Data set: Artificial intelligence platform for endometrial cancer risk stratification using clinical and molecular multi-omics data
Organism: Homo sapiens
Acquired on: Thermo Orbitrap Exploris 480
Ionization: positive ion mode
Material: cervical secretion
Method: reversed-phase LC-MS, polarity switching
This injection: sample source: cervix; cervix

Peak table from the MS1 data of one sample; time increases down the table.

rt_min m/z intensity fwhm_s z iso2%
4.71 117.091 1.8e6 7 - -
4.71 252.157 1.5e6 4 - -
4.71 212.165 8.3e5 3 - -
4.71 289.141 8.1e5 9 - -
4.71 191.107 5.8e5 5 - -
4.73 70.013 2.1e6 60 - -
4.73 386.275 1.9e6 3 - -
4.73 332.164 1.2e6 4 - -
4.73 200.059 1.0e6 84 - -
4.73 175.133 9.8e5 7 - -
4.73 762.401 6.8e5 3 - -
4.74 643.406 2.0e6 4 2 -
4.74 194.115 1.2e6 7 - -
4.74 434.949 7.4e5 2 - -
4.74 109.101 6.5e5 11 - -
4.74 344.985 5.5e5 37 - -
4.75 726.736 1.6e6 4 3 -
4.75 254.173 1.0e6 3 - -
4.75 172.133 7.5e5 7 - -
4.75 221.126 6.6e5 3 - -
4.75 243.157 5.4e5 3 - -
4.76 665.419 2.1e6 3 - -
4.76 352.165 1.1e6 4 - -
4.76 346.230 6.6e5 5 2 -
4.76 335.139 5.0e5 3 - -
4.77 689.906 8.6e5 5 2 -
4.78 687.433 1.9e6 3 2 -
4.78 548.311 1.3e6 3 - -
4.78 464.300 9.2e5 3 3 -
4.78 509.089 7.1e5 2 - -
4.78 581.288 7.0e5 3 - -
4.78 508.888 6.7e5 4 - -
4.78 559.302 5.3e5 3 - -
4.78 238.108 5.1e5 3 - -
4.79 430.301 1.8e6 3 1 -
4.79 709.445 1.7e6 3 2 -
4.79 479.309 8.3e5 3 - -
4.79 635.608 8.1e5 3 2 -
4.79 847.141 6.3e5 3 3 -
4.79 508.687 5.8e5 3 - -
4.79 473.299 5.8e5 2 - -
4.80 731.458 1.5e6 3 2 -
4.80 493.650 1.4e6 3 - -
4.80 662.120 6.9e5 4 - -
4.80 487.974 6.6e5 3 3 -
4.80 661.869 5.8e5 3 2 -
4.80 882.156 5.7e5 3 3 -
4.81 276.127 3.5e6 3 - -
4.81 98.512 1.8e6 115 - -
4.81 298.108 7.0e5 3 - -
4.81 674.902 5.7e5 13 - -
4.81 192.102 5.1e5 3 - -
4.81 107.086 5.1e5 5 - -
4.82 508.326 1.4e6 3 - -
4.82 123.117 1.1e6 3 - -
4.82 753.472 1.0e6 4 2 -
4.82 242.284 8.0e5 4 - -
4.82 508.994 6.5e5 3 - -
4.82 770.389 5.9e5 5 - -
4.84 91.054 4.0e6 3 - -
4.84 474.327 1.8e6 3 1 -
4.84 523.001 1.7e6 3 3 -
4.84 272.132 1.5e6 5 - -
4.84 281.070 1.3e6 3 - -
4.84 775.485 8.9e5 4 2 -
4.85 520.774 6.6e5 3 - -
4.86 537.677 2.0e6 3 3 -
4.86 252.121 8.2e5 3 - -
4.86 797.498 8.0e5 5 2 -
4.86 845.384 7.3e5 4 2 -
4.86 925.836 5.0e5 5 3 -
4.87 552.352 2.5e6 3 3 -
4.87 939.849 1.2e6 4 - -
4.87 783.376 8.8e5 3 - -
4.87 694.880 8.6e5 5 - -
4.87 820.012 7.2e5 2 - -
4.87 615.335 6.8e5 3 - -
4.87 694.630 5.8e5 6 - -
4.87 1067.009 5.2e5 5 - -
4.87 1174.812 5.0e5 3 - -
4.88 567.028 2.0e6 4 3 -
4.88 518.353 1.8e6 3 - -
4.88 731.408 1.4e6 4 3 -
4.88 940.049 9.6e5 5 - -
4.88 751.399 6.2e5 3 - -
4.88 939.648 5.9e5 4 - -
4.88 841.524 5.8e5 3 - -
4.88 561.352 5.4e5 4 - -
4.89 74.060 4.3e6 30 - -
4.89 581.703 2.6e6 4 3 -
4.89 206.081 9.5e5 4 - -
4.89 250.045 8.9e5 5 - -
4.89 548.808 6.4e5 3 - -
4.90 596.378 2.3e6 3 3 -
4.90 863.537 6.3e5 4 2 -
4.90 736.071 5.8e5 3 3 -
4.91 218.211 3.3e6 4 1 -
4.91 611.054 2.3e6 3 3 -
4.91 208.131 9.0e5 3 - -
4.91 885.549 5.5e5 3 - -
4.92 625.729 2.1e6 3 3 -
4.92 562.380 1.7e6 3 1 -
4.92 801.399 5.7e5 4 - -
4.92 620.388 5.5e5 9 - -
4.94 640.404 1.7e6 3 3 -
4.95 655.079 1.8e6 3 3 -
4.95 936.843 9.4e5 9 - -
4.95 496.340 9.2e5 3 - -
4.95 1030.225 7.3e5 17 - -
4.95 1144.472 7.0e5 5 - -
4.95 885.018 5.1e5 3 - -
4.96 669.755 2.1e6 3 3 -
4.96 606.406 1.7e6 3 - -
4.96 936.752 1.2e6 3 - -
4.96 1030.527 9.2e5 3 - -
4.96 506.825 7.1e5 3 - -
4.96 507.075 6.4e5 3 - -
4.96 936.481 5.0e5 6 - -
4.97 684.431 1.5e6 5 1 -
4.97 685.099 1.1e6 2 - -
4.97 691.823 9.8e5 5 2 -
4.97 1030.426 8.5e5 7 - -
4.97 936.661 6.5e5 10 - -
4.98 286.202 4.9e6 4 1 -
4.98 699.107 1.2e6 3 3 -
4.98 528.838 1.1e6 3 2 -
4.98 529.089 1.0e6 3 - -
4.98 1030.326 1.0e6 15 - -
4.98 1144.582 7.1e5 7 - -
4.99 551.102 1.4e6 3 - -
4.99 539.844 1.4e6 3 - -
4.99 713.780 1.4e6 3 3 -
4.99 540.095 1.2e6 4 - -
4.99 650.433 1.2e6 3 1 -
4.99 728.457 1.1e6 3 3 -
4.99 624.829 1.1e6 3 2 -
4.99 222.110 9.0e5 3 - -
4.99 1145.141 5.0e5 9 - -
5.00 562.108 1.5e6 3 - -
5.00 561.857 1.3e6 3 2 -
5.00 550.851 1.2e6 3 2 -
5.00 248.126 7.6e5 3 - -
5.01 573.115 1.5e6 3 2 -
5.01 694.458 1.2e6 4 - -
5.01 758.141 9.4e5 5 - -
5.01 1101.372 7.3e5 5 - -
5.01 863.256 7.1e5 4 - -
5.01 743.131 6.9e5 4 3 -
5.01 863.458 5.8e5 5 - -
5.01 758.476 5.8e5 5 - -
5.01 1030.728 5.6e5 4 - -
5.02 303.174 2.1e6 3 - -
5.02 583.871 1.5e6 3 2 -
5.02 594.878 1.5e6 3 2 -
5.02 329.193 1.4e6 6 1 -
5.02 584.122 1.4e6 3 - -
5.02 772.483 7.4e5 3 3 -
5.02 787.159 6.0e5 3 3 -
5.03 595.128 1.4e6 5 2 -
5.03 605.884 1.4e6 3 2 -
5.03 90.091 9.9e5 65 - -
5.03 738.485 9.2e5 3 1 -
5.03 801.833 6.6e5 5 - -
5.03 688.909 6.0e5 16 - -
5.05 74.060 5.1e6 8 - -
5.05 81.070 2.0e6 6 - -
5.05 255.157 1.9e6 4 - -
5.05 628.148 1.8e6 3 - -
5.05 627.897 1.7e6 5 2 -
5.05 606.135 1.4e6 3 - -
5.05 617.141 1.4e6 5 - -
5.05 616.890 1.2e6 3 2 -
5.05 737.069 8.1e5 3 - -
5.05 628.649 6.4e5 3 - -
5.06 650.410 1.5e6 3 - -
5.06 639.154 1.3e6 4 - -
5.06 400.272 6.8e5 3 - -
5.06 327.228 5.4e5 7 - -
5.07 285.167 2.5e6 3 - -
5.07 650.161 1.8e6 4 2 -
5.07 639.405 1.5e6 3 - -
5.07 661.167 1.5e6 5 - -
5.07 374.215 1.5e6 8 - -
5.07 565.801 1.5e6 4 2 -
5.07 918.063 1.4e6 5 - -
5.07 660.916 1.2e6 3 2 -
5.07 1101.575 1.0e6 11 - -
5.07 649.911 9.8e5 5 - -
5.07 366.225 8.2e5 9 - -
5.07 831.184 7.0e5 3 - -
5.07 846.194 6.2e5 3 - -
5.07 786.984 5.4e5 5 - -
5.08 683.180 1.9e6 3 - -
5.08 917.980 1.6e6 3 - -
5.08 1001.614 1.6e6 8 - -
5.08 672.174 1.6e6 4 - -
5.08 1001.886 1.2e6 5 - -
5.08 160.045 1.1e6 80 - -
5.08 682.929 9.8e5 5 2 -
5.08 782.509 9.7e5 3 - -
5.08 140.104 7.9e5 59 - -
5.08 532.341 7.0e5 5 - -
5.08 359.107 6.5e5 3 - -
5.08 352.233 5.0e5 3 - -
5.09 336.170 3.6e6 3 - -
5.09 239.092 3.4e6 3 - -
5.09 170.048 2.9e6 4 - -
5.09 509.204 2.9e6 4 1 -
5.09 177.102 2.4e6 4 - -
5.09 1001.432 1.6e6 3 - -
5.09 353.196 1.6e6 5 - -
5.09 705.444 1.4e6 3 - -
5.09 172.045 1.2e6 4 - -
5.09 847.674 1.2e6 6 - -
5.09 279.084 1.2e6 3 - -
5.09 422.286 1.1e6 3 - -
5.09 338.166 1.0e6 3 - -
5.09 558.957 9.7e5 3 - -
5.09 184.156 8.8e5 3 - -
5.09 488.184 7.7e5 3 - -
5.09 550.152 7.3e5 5 - -
5.09 704.941 7.2e5 5 - -
5.09 683.682 7.1e5 4 - -
5.09 178.100 6.6e5 3 - -
5.10 1001.524 2.1e6 7 - -
5.10 1001.797 1.3e6 6 - -
5.10 444.298 1.2e6 3 - -
5.10 576.366 1.2e6 5 - -
5.10 693.936 1.1e6 4 - -
5.10 918.480 8.8e5 5 - -
5.11 585.372 1.8e6 3 - -
5.11 603.183 1.4e6 2 - -
5.11 738.462 1.3e6 3 - -
5.11 738.212 1.2e6 3 - -
5.11 727.207 1.2e6 6 - -
5.11 1101.675 1.2e6 7 - -
5.11 603.383 1.1e6 3 - -
5.11 585.573 1.1e6 3 - -
5.11 594.378 1.0e6 5 - -
5.11 716.450 9.4e5 3 - -
5.11 1001.250 9.2e5 13 - -
5.11 726.956 8.8e5 4 2 -
5.11 847.443 8.2e5 8 - -
5.11 602.781 7.3e5 4 - -
5.12 307.238 2.7e6 4 - -
5.12 602.983 1.7e6 3 - -
5.12 620.593 1.3e6 3 - -
5.12 611.989 1.1e6 5 - -
5.12 466.312 9.7e5 4 - -
5.12 593.976 8.6e5 3 - -
5.12 771.735 7.5e5 3 - -
5.12 620.995 7.2e5 7 - -
5.12 705.694 7.0e5 5 - -
5.12 760.476 6.6e5 4 - -
5.13 185.115 4.9e6 4 - -
5.13 647.008 1.7e6 5 - -
5.13 638.404 1.6e6 2 - -
5.13 638.003 1.5e6 3 - -
5.13 474.285 1.4e6 3 - -
5.13 629.197 1.4e6 4 - -
5.13 163.133 1.2e6 5 - -
5.13 107.070 8.7e5 4 - -
5.13 89.060 8.6e5 5 - -
5.13 611.587 8.5e5 5 - -
5.13 556.854 6.2e5 4 - -
5.13 792.995 5.5e5 5 2 -
5.15 243.088 2.1e6 3 - -
5.15 664.820 1.7e6 4 - -
5.15 647.209 1.7e6 3 - -
5.15 1001.705 1.6e6 8 - -
5.15 629.397 1.6e6 3 - -
5.15 611.788 1.3e6 6 - -
5.15 620.793 1.3e6 4 - -
5.15 488.325 1.3e6 3 2 -
5.15 655.814 1.2e6 4 - -
5.15 656.014 1.1e6 5 - -
5.15 918.147 9.1e5 17 - -
5.15 655.613 8.4e5 4 - -
5.15 793.245 7.9e5 5 - -
5.15 571.530 7.7e5 4 - -
5.15 326.254 6.7e5 7 - -
5.15 781.989 6.1e5 3 - -
5.16 158.154 1.9e6 66 - -
5.16 510.338 1.9e6 3 2 -
5.16 673.424 1.8e6 4 - -
5.16 682.429 1.6e6 7 - -
5.16 691.035 1.5e6 4 - -
5.16 564.359 1.3e6 3 - -
5.16 664.619 1.2e6 3 - -
5.16 347.183 1.2e6 6 - -
5.16 117.091 1.2e6 5 - -
5.16 646.807 1.1e6 3 - -
5.16 682.630 1.0e6 3 - -
5.16 571.697 1.0e6 4 - -
5.16 1101.473 9.8e5 11 - -
5.16 918.315 8.3e5 11 - -
5.16 804.252 7.8e5 3 - -
5.16 665.021 7.7e5 5 - -
5.16 804.502 6.2e5 7 - -
5.16 233.175 6.1e5 6 - -
5.16 389.973 5.7e5 45 - -
5.16 473.239 5.5e5 3 - -
5.17 532.351 2.0e6 3 - -
5.17 708.645 1.5e6 4 - -
5.17 600.881 1.3e6 4 - -
5.17 119.126 1.2e6 60 - -
5.17 699.840 1.2e6 4 - -
5.17 708.846 1.2e6 3 - -
5.17 175.133 1.2e6 5 - -
5.17 586.206 1.1e6 3 - -
5.17 709.247 1.1e6 2 - -
5.17 673.224 1.1e6 3 - -
5.17 700.040 1.1e6 3 - -
5.17 620.393 1.0e6 5 - -
5.17 593.710 9.4e5 4 - -
5.17 204.105 7.6e5 3 - -
5.17 700.440 7.6e5 3 - -
5.17 690.834 6.6e5 5 - -
5.17 699.639 6.5e5 3 - -
5.17 775.390 6.1e5 5 - -
5.17 123.080 5.9e5 11 - -
5.17 675.303 5.7e5 14 - -
5.17 674.027 5.3e5 3 - -
5.17 74.097 4.9e5 10 - -
5.18 554.365 1.9e6 4 - -
5.18 608.386 1.7e6 4 - -
5.18 717.451 1.5e6 3 - -
5.18 664.418 1.4e6 5 - -
5.18 1001.341 1.4e6 5 - -
5.18 918.229 1.2e6 9 - -
5.18 622.894 1.1e6 4 3 -
5.18 601.049 9.6e5 4 - -
5.18 682.029 9.6e5 3 - -
5.18 608.218 8.8e5 3 - -
5.18 593.544 8.7e5 3 3 -
5.18 936.842 8.1e5 7 - -
5.18 622.728 7.5e5 3 3 -
5.18 810.909 7.3e5 7 - -
5.18 847.365 7.1e5 12 - -
5.18 743.665 6.8e5 4 - -
5.18 156.138 6.3e5 3 - -
5.18 826.513 6.0e5 5 - -
5.18 301.119 5.9e5 3 - -
5.18 571.361 5.6e5 3 - -
5.18 815.507 5.5e5 7 - -
5.19 321.131 4.1e6 5 1 -
5.19 224.126 2.1e6 4 - -
5.19 184.133 2.0e6 4 - -
5.19 576.379 1.9e6 3 2 -
5.19 752.872 1.8e6 2 - -
5.19 918.398 1.4e6 6 - -
5.19 637.737 1.4e6 3 - -
5.19 727.732 1.3e6 3 - -
5.19 630.399 1.1e6 5 - -
5.19 644.907 1.1e6 4 - -
5.19 735.262 9.5e5 4 - -
5.19 735.462 9.1e5 10 - -
5.19 717.851 8.5e5 3 - -
5.19 578.869 8.4e5 4 - -
5.19 810.658 7.6e5 5 2 -
5.19 761.878 7.5e5 4 - -
5.19 779.087 7.4e5 5 - -
5.19 135.080 7.3e5 5 - -
5.19 734.861 6.8e5 4 - -
5.19 605.381 5.8e5 4 - -
5.19 579.035 5.5e5 3 - -
5.19 121.101 5.2e5 3 - -
5.19 1080.878 4.9e5 3 - -
5.20 598.391 1.6e6 4 2 -
5.20 667.088 1.3e6 4 - -
5.20 659.750 1.3e6 3 - -
5.20 743.867 1.2e6 3 - -
5.20 735.061 1.1e6 6 - -
5.20 659.583 1.1e6 2 3 -
5.20 761.476 1.1e6 5 - -
5.20 652.245 1.1e6 3 3 -
5.20 708.443 1.0e6 5 - -
5.20 637.571 1.0e6 4 3 -
5.20 674.259 9.9e5 3 3 -
5.20 615.557 8.8e5 7 3 -
5.20 1101.773 8.7e5 17 - -
5.20 752.472 8.7e5 3 - -
5.20 644.739 6.7e5 4 3 -
5.21 620.404 2.2e6 3 2 -
5.21 696.270 1.2e6 4 3 -
5.21 361.139 1.1e6 3 - -
5.21 770.480 1.1e6 7 - -
5.21 681.930 1.1e6 3 - -
5.21 674.091 9.0e5 3 3 -
5.21 703.943 8.9e5 5 - -
5.21 666.919 8.6e5 5 2 -
5.21 599.525 8.4e5 3 - -
5.22 642.419 1.5e6 3 2 -
5.22 605.813 1.1e6 2 - -
5.22 612.247 1.0e6 3 - -
5.22 624.682 1.0e6 4 - -
5.22 688.936 9.0e5 4 3 -
5.22 255.157 7.5e5 4 - -
5.22 310.201 6.4e5 6 - -
5.23 643.693 1.2e6 4 - -
